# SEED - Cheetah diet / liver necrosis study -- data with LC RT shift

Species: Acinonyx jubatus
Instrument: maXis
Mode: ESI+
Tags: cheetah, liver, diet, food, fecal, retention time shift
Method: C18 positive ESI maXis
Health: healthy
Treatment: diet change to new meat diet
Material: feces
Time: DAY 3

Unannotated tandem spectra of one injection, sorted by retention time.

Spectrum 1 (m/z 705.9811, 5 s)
strong (>30%): 644.0082 705.9818
medium (5-30%): 602.0216 645.0120 685.9669
weak (<5%): 540.0252 622.0309

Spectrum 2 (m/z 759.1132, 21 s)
strong (>30%): 622.0288
medium (5-30%): 121.0648 138.0906 540.0112 623.0386

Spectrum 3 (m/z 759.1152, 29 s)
strong (>30%): 121.0657 622.0295
medium (5-30%): 122.0693 138.0911 623.0316

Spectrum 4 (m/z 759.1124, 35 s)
strong (>30%): 121.0656 622.0296
medium (5-30%): 138.0926 623.0301

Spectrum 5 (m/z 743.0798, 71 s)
strong (>30%): 644.0118
medium (5-30%): 122.0580 622.0336 645.0215

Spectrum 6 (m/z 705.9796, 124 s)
strong (>30%): 644.0095 705.9810
medium (5-30%): 582.0176 602.0278 603.0251 645.0056

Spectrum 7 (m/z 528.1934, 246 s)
strong (>30%): 487.1693 505.1795
medium (5-30%): 232.9594 427.1524 488.1679 506.1796 507.1815 523.1901
weak (<5%): 196.9420 214.9530 272.1804

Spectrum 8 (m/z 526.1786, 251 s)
strong (>30%): 485.1519 503.1619
medium (5-30%): 369.1747 387.1855 405.1973 423.2056 467.1442 486.1555 504.1656 505.1638 521.1709
weak (<5%): 487.1561

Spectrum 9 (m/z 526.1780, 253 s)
strong (>30%): 485.1498 503.1620
medium (5-30%): 196.9437 369.1779 387.1898 405.1918 443.1436 486.1568 504.1653 505.1609 521.1724
weak (<5%): 214.9557 467.1446 487.1538

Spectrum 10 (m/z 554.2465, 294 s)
strong (>30%): 554.2460
medium (5-30%): 536.2379
weak (<5%): 148.0042 395.2568 413.2692 484.2495 500.2180 501.2141 502.2611 518.2212 519.2251 520.2699 537.2379 538.2374 552.2455

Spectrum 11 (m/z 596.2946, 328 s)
strong (>30%): 596.2929
medium (5-30%): 578.2816 594.2802
weak (<5%): 264.9311 299.1393 542.2728 576.2609 579.2828

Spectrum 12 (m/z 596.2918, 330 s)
strong (>30%): 594.2775 596.2933
medium (5-30%): 578.2867
weak (<5%): 138.0539 204.0879 560.2662 576.2664

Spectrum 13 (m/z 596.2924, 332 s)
strong (>30%): 596.2917
medium (5-30%): 578.2852 579.2833 594.2803
weak (<5%): 445.2253 525.1755 547.2977 563.2681 575.3065

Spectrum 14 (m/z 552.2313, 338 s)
strong (>30%): 395.2282 413.2357 431.2480 493.1935 511.2040 512.2034 529.2147
medium (5-30%): 107.0853 135.1147 166.0847 335.2367 396.2295 411.2153 414.2392 432.2553 449.2541 494.1961 502.3005 513.2103 530.2228 531.2204 547.2250

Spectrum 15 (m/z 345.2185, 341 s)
strong (>30%): 146.0611 284.2012 285.1985 345.2184
medium (5-30%): 147.0567 158.0605 160.0628 161.0715 162.0524 172.0402 184.0751 185.0725 186.0774 187.0871 201.0626 201.1020 205.0599 206.0670 215.0826 216.0675 219.0767 286.1985

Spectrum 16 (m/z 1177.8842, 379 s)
strong (>30%): 357.2798
medium (5-30%): 339.2691 358.2829 375.2900 376.2934 785.5924 786.5958

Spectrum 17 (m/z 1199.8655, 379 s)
strong (>30%): 415.2826
medium (5-30%): 413.2669 416.2860 433.2934 807.5742 808.5777

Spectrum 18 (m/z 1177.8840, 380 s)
strong (>30%): 357.2797
medium (5-30%): 339.2691 358.2829 375.2900 785.5918 786.5951
weak (<5%): 376.2934

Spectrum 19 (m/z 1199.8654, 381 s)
strong (>30%): 413.2668 415.2825
medium (5-30%): 414.2701 416.2861 433.2931 807.5732 808.5781

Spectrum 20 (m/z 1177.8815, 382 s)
strong (>30%): 357.2793
medium (5-30%): 339.2681 355.2644 358.2832 373.2744 374.2791 375.2898 785.5930
weak (<5%): 359.2856 376.2942

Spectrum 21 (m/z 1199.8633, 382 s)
strong (>30%): 413.2670 414.2694 415.2830
medium (5-30%): 416.2856 433.2928 807.5723

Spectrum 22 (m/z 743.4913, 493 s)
strong (>30%): 743.4952
weak (<5%): 123.0415 349.2179 437.2093

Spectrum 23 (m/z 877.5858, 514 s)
strong (>30%): 877.5851
weak (<5%): 309.2936 310.2888

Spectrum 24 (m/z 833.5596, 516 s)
strong (>30%): 833.5603
weak (<5%): 309.2758 520.3075

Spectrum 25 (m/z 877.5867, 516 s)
strong (>30%): 877.5858
medium (5-30%): 863.7995 864.8204

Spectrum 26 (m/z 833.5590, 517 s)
strong (>30%): 833.5624
weak (<5%): 121.0638 302.8092 309.2807 310.2828

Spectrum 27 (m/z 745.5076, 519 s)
strong (>30%): 745.5073
weak (<5%): 310.2794

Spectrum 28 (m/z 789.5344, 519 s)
strong (>30%): 789.5328
weak (<5%): 309.2776

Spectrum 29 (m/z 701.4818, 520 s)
strong (>30%): 701.4813

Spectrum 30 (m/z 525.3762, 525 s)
strong (>30%): 525.3770
medium (5-30%): 522.5995 523.6019
weak (<5%): 80.9482 123.0437 251.1241 522.5269
